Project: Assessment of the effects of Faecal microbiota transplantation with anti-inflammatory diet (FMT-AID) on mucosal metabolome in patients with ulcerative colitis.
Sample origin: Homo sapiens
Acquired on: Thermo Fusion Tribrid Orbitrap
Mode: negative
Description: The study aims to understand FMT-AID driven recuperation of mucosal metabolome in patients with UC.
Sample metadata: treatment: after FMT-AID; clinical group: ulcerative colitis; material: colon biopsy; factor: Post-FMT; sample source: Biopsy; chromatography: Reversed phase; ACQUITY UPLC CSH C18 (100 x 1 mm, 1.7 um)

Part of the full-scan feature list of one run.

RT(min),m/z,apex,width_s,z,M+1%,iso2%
12.70,136.863,9.4e4,17,-,-,-
12.70,177.957,8.2e4,66,-,-,-
12.70,315.834,7.6e4,64,-,-,-
12.70,173.829,2.5e4,42,-,-,-
12.70,662.159,1.7e4,61,-,-,-
12.70,221.903,1.4e4,80,-,-,-
12.73,92.928,1.1e5,68,-,-,-
12.73,94.925,7.3e4,68,-,-,-
12.73,213.915,6.5e4,56,-,-,-
12.73,490.818,4.7e4,55,-,-,-
12.73,554.834,1.4e4,54,-,-,-
12.73,146.932,1.1e4,12,-,-,-
12.73,241.900,1.0e4,19,-,-,-
12.76,167.837,2.0e5,47,-,-,-
12.76,325.538,4.8e4,56,-,-,-
12.76,628.071,2.8e4,61,-,-,-
12.76,167.928,2.6e4,54,-,-,-
12.76,157.899,2.1e4,55,-,-,-
12.76,141.868,1.6e4,78,-,-,-
12.76,689.076,1.3e4,42,-,-,-
12.79,191.860,9.6e4,50,-,-,-
12.79,477.567,1.5e4,45,-,-,-
12.79,281.855,1.3e4,61,-,-,-
12.79,319.828,1.2e4,44,-,-,-
12.82,155.866,1.4e5,54,-,-,-
12.82,317.831,5.4e4,59,-,-,-
12.82,261.814,3.9e4,54,-,-,-
12.82,195.855,2.8e4,54,-,-,-
12.82,458.079,1.4e4,42,-,-,-
12.85,223.840,4.3e4,57,-,-,-
12.85,220.845,2.2e4,59,-,-,-
12.85,223.951,1.2e4,38,-,-,-
12.88,153.869,2.1e5,56,-,-,-
12.88,163.847,9.4e4,49,-,-,-
12.88,164.836,8.4e4,66,-,-,-
12.88,260.816,2.1e4,54,-,-,-
12.88,129.867,1.8e4,56,-,-,-
12.88,151.874,1.6e4,29,-,-,-
12.88,263.856,1.6e4,64,-,-,-
12.88,209.923,1.4e4,38,-,-,-
12.90,253.827,6.1e4,56,-,-,-
12.90,124.891,3.7e4,54,-,-,-
12.90,181.839,2.4e4,50,-,-,-
12.90,198.808,1.9e4,45,-,-,-
12.90,251.822,1.7e4,50,-,-,-
12.93,125.873,1.9e5,56,-,-,-
12.93,177.845,8.3e4,49,-,-,-
12.93,219.863,4.4e4,52,-,-,-
12.93,269.845,3.3e4,57,-,-,-
12.93,165.844,2.7e4,50,-,-,-
12.93,154.869,2.3e4,56,-,-,-
12.93,181.898,1.4e4,47,-,-,-
12.93,161.876,1.2e4,61,-,-,-
12.93,268.848,1.2e4,42,-,-,-
12.96,127.870,1.3e5,54,-,-,-
12.96,135.902,1.1e5,56,-,-,-
12.96,201.802,9.3e4,40,-,-,-
12.96,221.852,6.9e4,37,1,22,88
12.96,256.822,6.5e4,50,1,20,94
12.96,185.875,4.3e4,42,-,-,-
12.96,211.831,3.5e4,44,-,-,-
12.96,462.068,2.3e4,61,-,-,-
12.96,208.837,2.2e4,47,-,-,-
12.96,241.793,1.7e4,50,-,-,-
12.96,299.829,1.7e4,31,-,-,-
12.96,112.988,1.6e4,49,-,-,-
12.96,158.847,1.5e4,76,-,-,-
12.96,342.825,1.5e4,52,-,-,-
12.96,220.856,1.4e4,33,-,-,-
12.96,123.878,1.1e4,30,-,-,-
12.96,297.827,1.1e4,35,-,-,-
12.96,142.975,1.0e4,42,-,-,-
12.99,122.894,1.1e5,59,-,-,-
12.99,161.850,1.0e5,49,-,-,-
12.99,203.844,6.9e4,47,-,-,-
12.99,159.860,6.5e4,52,-,-,-
12.99,75.009,2.5e4,56,-,-,-
12.99,225.846,2.3e4,35,-,-,-
12.99,297.862,2.1e4,57,-,-,-
12.99,652.083,2.1e4,49,-,-,-
12.99,266.851,2.0e4,56,-,-,-
12.99,159.879,1.8e4,63,-,-,-
12.99,196.811,1.5e4,40,-,-,-
12.99,232.932,1.2e4,38,-,-,-
12.99,326.039,1.2e4,24,-,-,-
12.99,283.914,1.1e4,45,-,-,-
12.99,184.879,1.1e4,30,-,-,-
12.99,230.874,1.1e4,42,-,-,-
12.99,410.813,1.1e4,42,-,-,-
12.99,138.907,1.1e4,54,-,-,-
12.99,501.913,1.0e4,23,-,-,-
13.02,157.863,1.2e5,56,-,-,-
13.02,179.842,7.7e4,49,-,-,-
13.02,206.840,2.4e4,50,-,-,-
13.02,164.897,1.5e4,19,-,-,-
13.02,156.866,1.5e4,51,-,-,-
13.05,193.816,4.0e4,45,-,-,-
13.08,333.043,1.1e4,28,-,-,-
13.11,667.094,5.2e4,57,1,21,-
13.11,227.879,1.1e4,40,-,-,-
